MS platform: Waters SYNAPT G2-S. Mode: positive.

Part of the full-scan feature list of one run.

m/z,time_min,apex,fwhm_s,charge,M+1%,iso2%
392.156,0.45,1.6e3,11,-,-,-
243.210,0.45,1.5e3,9,-,-,-
299.272,0.45,1.2e3,8,-,-,-
156.889,0.52,9.9e2,7,-,-,-
575.500,0.54,5.7e2,9,-,-,-
124.965,0.55,6.2e2,18,-,-,-
151.110,0.55,4.3e2,10,-,-,-
220.112,0.57,8.2e2,10,-,-,-
420.187,0.57,5.7e2,14,-,-,-
203.104,0.59,7.0e2,14,-,-,-
335.124,0.59,5.7e2,10,-,-,-
599.504,0.59,5.3e2,15,-,-,-
93.045,0.59,4.6e2,14,-,-,-
141.983,0.59,3.9e2,8,-,-,-
307.095,0.59,3.7e2,9,-,-,-
684.650,0.59,3.5e2,23,-,-,-
159.066,0.60,4.1e2,11,-,-,-
608.372,0.62,4.7e2,19,-,-,-
210.134,0.67,6.5e2,11,-,-,-
230.138,0.67,6.4e2,16,-,-,-
208.119,0.67,6.2e2,13,-,-,-
81.045,0.67,5.8e2,22,-,-,-
201.112,0.67,5.4e2,9,-,-,-
234.171,0.67,5.3e2,18,-,-,-
203.128,0.67,5.2e2,12,-,-,-
95.953,0.67,5.2e2,21,-,-,-
133.076,0.67,4.7e2,22,-,-,-
171.161,0.67,4.4e2,11,-,-,-
182.129,0.67,4.4e2,16,-,-,-
209.139,0.67,4.3e2,9,-,-,-
141.114,0.67,4.3e2,9,-,-,-
138.972,0.67,4.1e2,13,-,-,-
126.066,0.67,4.0e2,14,-,-,-
127.107,0.67,3.9e2,11,-,-,-
156.149,0.69,7.6e2,16,-,-,-
137.071,0.69,5.7e2,17,-,-,-
279.864,0.69,5.3e2,14,-,-,-
442.300,0.69,4.8e2,10,-,-,-
136.980,0.69,4.5e2,10,-,-,-
481.260,0.69,4.5e2,9,-,-,-
300.874,0.69,4.3e2,11,-,-,-
185.139,0.69,3.7e2,9,-,-,-
619.526,0.69,3.7e2,7,-,-,-
166.109,0.69,3.5e2,10,-,-,-
219.158,0.69,3.4e2,15,-,-,-
129.069,0.69,3.2e2,9,-,-,-
183.160,0.71,8.1e2,25,-,-,-
166.097,0.71,7.6e2,20,-,-,-
123.075,0.71,5.4e2,18,-,-,-
220.118,0.71,5.0e2,12,-,-,-
162.077,0.71,4.8e2,16,-,-,-
210.171,0.71,4.6e2,16,-,-,-
177.076,0.71,4.4e2,16,-,-,-
205.120,0.71,4.2e2,9,-,-,-
311.292,0.71,4.1e2,5,-,-,-
138.066,0.72,9.6e2,24,-,-,-
221.151,0.72,6.5e2,22,-,-,-
197.175,0.72,5.1e2,11,-,-,-
207.122,0.72,4.4e2,7,-,-,-
130.098,0.72,4.2e2,10,-,-,-
135.079,0.74,7.1e2,20,-,-,-
223.167,0.74,6.2e2,7,-,-,-
233.080,0.74,5.6e2,13,-,-,-
131.930,0.74,5.4e2,21,-,-,-
247.166,0.74,5.4e2,21,-,-,-
82.065,0.74,5.3e2,7,-,-,-
322.178,0.74,5.0e2,10,-,-,-
262.177,0.74,4.4e2,5,-,-,-
151.122,0.74,3.7e2,10,-,-,-
72.081,0.76,1.4e3,28,-,-,-
99.092,0.76,6.5e2,20,-,-,-
243.134,0.76,5.5e2,11,-,-,-
245.149,0.76,5.1e2,8,-,-,-
246.170,0.76,4.5e2,9,-,-,-
149.107,0.76,4.3e2,8,-,-,-
153.102,0.76,4.0e2,8,-,-,-
155.092,0.76,4.0e2,9,-,-,-
490.211,0.76,3.9e2,11,-,-,-
108.081,0.76,3.4e2,10,-,-,-
228.122,0.76,3.4e2,7,-,-,-
222.171,0.78,8.9e2,14,-,-,-
168.113,0.78,7.5e2,22,-,-,-
193.107,0.78,7.2e2,19,-,-,-
196.119,0.78,7.1e2,24,-,-,-
181.125,0.78,4.9e2,10,-,-,-
457.292,0.78,4.3e2,17,-,-,-
200.092,0.78,4.3e2,7,-,-,-
194.104,0.78,4.2e2,12,-,-,-
119.060,0.79,5.2e2,21,-,-,-
217.143,0.79,4.4e2,11,-,-,-
166.118,0.79,4.1e2,10,-,-,-
169.089,0.79,3.8e2,7,-,-,-
331.207,0.83,3.5e2,8,-,-,-
722.559,0.85,5.6e2,20,-,-,-
621.482,0.85,4.7e2,13,-,-,-
293.109,0.86,5.2e2,17,-,-,-
167.035,0.86,3.8e2,7,-,-,-
457.269,0.88,8.9e2,9,-,-,-
286.098,0.90,3.1e2,4,-,-,-
